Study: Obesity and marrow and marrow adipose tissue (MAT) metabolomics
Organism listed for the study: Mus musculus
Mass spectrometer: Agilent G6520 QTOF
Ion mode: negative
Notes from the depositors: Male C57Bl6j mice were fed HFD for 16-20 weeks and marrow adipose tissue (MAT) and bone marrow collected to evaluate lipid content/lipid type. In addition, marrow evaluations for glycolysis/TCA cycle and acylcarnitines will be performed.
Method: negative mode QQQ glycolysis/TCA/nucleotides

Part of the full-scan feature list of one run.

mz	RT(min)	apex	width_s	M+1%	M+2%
268.900	0.24	1.0e3	7	-	-
256.235	0.29	1.1e3	16	-	-
366.890	0.44	8.9e2	12	-	-
249.978	0.56	1.5e3	14	-	-
585.345	0.64	1.5e3	7	45	-
330.919	0.72	9.6e2	16	-	-
256.238	0.74	1.4e3	46	-	-
258.920	0.89	1.2e3	11	-	-
256.236	1.05	1.0e3	9	-	-
585.346	1.23	1.4e3	8	39	-
249.976	1.32	1.5e3	58	-	-
258.925	1.35	1.2e3	13	-	-
657.299	1.52	9.8e2	5	-	-
470.255	1.62	1.9e3	8	-	-
339.035	1.62	1.8e3	10	-	-
502.256	1.62	9.9e2	15	-	-
325.021	1.63	3.8e3	11	25	44
249.032	1.63	3.8e3	9	-	-
345.092	1.63	2.9e3	7	16	39
274.053	1.63	1.9e3	9	-	-
388.138	1.63	1.1e3	8	-	-
504.291	1.63	1.0e3	11	-	-
329.095	1.63	9.8e2	10	-	-
248.045	1.63	9.7e2	12	-	-
154.948	1.65	1.7e3	17	-	-
336.901	1.65	1.2e3	13	-	-
635.351	1.65	1.0e3	13	-	-
543.274	1.65	9.1e2	5	-	-
366.891	1.65	9.1e2	10	-	-
487.283	1.67	4.4e3	19	-	-
529.288	1.67	1.4e3	6	-	-
472.251	1.67	1.2e3	7	-	-
176.046	1.67	9.0e2	17	-	-
486.252	1.68	1.1e3	14	-	-
461.270	1.70	2.8e3	14	37	-
503.276	1.70	2.0e3	10	-	-
505.276	1.70	1.3e3	10	-	-
472.249	1.70	1.1e3	16	-	-
164.837	1.70	9.8e2	18	-	-
136.892	1.70	9.6e2	26	-	-
